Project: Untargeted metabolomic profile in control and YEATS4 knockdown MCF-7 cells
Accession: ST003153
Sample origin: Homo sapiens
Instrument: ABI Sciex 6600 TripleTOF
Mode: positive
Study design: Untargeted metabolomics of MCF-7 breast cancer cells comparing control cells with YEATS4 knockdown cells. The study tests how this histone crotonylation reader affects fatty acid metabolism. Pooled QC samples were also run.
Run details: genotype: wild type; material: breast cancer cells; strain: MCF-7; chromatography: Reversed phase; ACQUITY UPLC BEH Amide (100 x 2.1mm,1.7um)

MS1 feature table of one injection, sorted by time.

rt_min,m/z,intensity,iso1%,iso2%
8.00,971.294,1.2e4,59,-
8.00,1110.622,1.1e4,-,-
8.00,974.294,9.5e3,-,-
8.00,1110.052,9.1e3,-,-
8.00,864.153,8.7e3,-,-
8.00,974.543,7.3e3,-,-
8.00,1109.908,6.5e3,-,-
8.00,484.994,5.7e3,-,-
8.00,998.536,5.3e3,-,-
8.00,974.170,5.1e3,120,-
8.00,1113.193,5.0e3,-,-
8.00,1113.339,4.0e3,-,-
8.00,1113.622,3.3e3,-,-
8.00,929.479,3.2e3,-,-
8.00,873.552,3.2e3,-,-
8.00,228.179,2.2e3,-,-
8.00,558.308,1.8e3,-,-
8.00,389.136,1.8e3,-,-
8.01,864.040,1.5e4,-,-
8.01,188.121,8.3e3,-,-
8.01,701.086,7.7e3,125,-
8.01,1018.796,6.5e3,-,-
8.01,1036.555,6.3e3,81,-
8.01,866.262,6.2e3,-,-
8.01,1018.042,6.1e3,73,-
8.01,526.062,4.8e3,-,-
8.01,84.046,2.4e3,-,-
8.01,652.663,2.0e3,-,-
8.01,866.376,2.0e3,-,-
8.01,1114.055,1.8e3,-,-
8.01,718.399,1.8e3,-,-
8.01,637.160,1.5e3,-,-
8.02,681.628,1.5e4,-,-
8.02,681.877,1.3e4,-,-
8.02,908.165,6.0e3,137,-
8.02,901.482,3.7e3,-,-
8.02,258.674,3.3e3,-,-
8.02,974.916,2.9e3,-,-
8.02,158.956,2.6e3,-,-
8.02,545.976,1.9e3,-,-
8.03,340.041,8.1e3,-,-
8.03,225.078,2.0e3,-,-
8.03,506.974,1.6e3,-,-
8.04,953.746,6.7e3,29,-
8.04,286.096,5.2e3,26,-
8.04,825.119,4.0e3,-,-
8.04,824.454,3.6e3,-,-
8.04,953.498,3.0e3,-,-
8.04,470.158,2.1e3,-,-
8.04,322.087,2.0e3,-,-
8.04,304.108,1.7e3,-,-
8.04,1053.819,1.5e3,-,-
8.05,991.268,5.5e3,-,-
8.05,991.023,4.8e3,-,-
8.05,892.329,2.9e3,52,-
8.05,636.168,2.3e3,-,-
8.05,870.342,2.0e3,62,-
8.06,244.048,2.5e3,-,-
8.06,991.778,2.1e3,-,-
8.06,1002.777,1.8e3,-,-
8.06,261.265,1.6e3,-,-
8.06,241.912,1.5e3,-,-
8.07,502.022,3.9e3,-,-
8.07,444.049,3.4e3,-,-
8.07,601.362,2.4e3,-,-
8.07,234.916,1.9e3,-,-
8.07,1002.378,1.8e3,-,-
8.08,351.251,5.4e3,28,-
8.08,240.179,5.3e3,-,-
8.08,306.230,5.1e3,-,-
8.08,369.266,3.8e3,-,-
8.08,474.071,2.8e3,-,-
8.08,233.646,2.4e3,-,-
8.08,835.475,2.3e3,-,-
8.08,176.968,1.8e3,-,-
8.08,300.695,1.6e3,-,-
8.10,712.385,3.8e3,92,-
8.10,484.012,1.9e3,-,-
8.10,510.025,1.6e3,-,-
8.10,345.264,1.5e3,-,-
8.10,349.083,1.5e3,-,-
8.11,1057.580,7.9e3,-,-
8.11,1057.093,6.0e3,-,-
8.11,574.716,5.8e3,-,-
8.11,574.924,5.7e3,-,-
8.11,245.067,2.8e3,-,-
8.11,177.964,1.5e3,-,-
8.12,718.147,1.5e4,51,-
8.12,574.517,1.1e4,-,-
8.12,574.315,6.7e3,-,-
8.12,956.527,6.2e3,166,-
8.12,1054.236,5.8e3,-,-
8.12,931.746,4.9e3,-,-
8.12,878.862,4.7e3,-,-
8.12,1054.033,3.4e3,-,-
8.12,878.698,2.7e3,110,-
8.12,509.030,2.0e3,-,-
8.12,349.211,1.7e3,45,-
8.13,1122.111,6.0e3,-,-
8.13,988.982,5.6e3,-,-
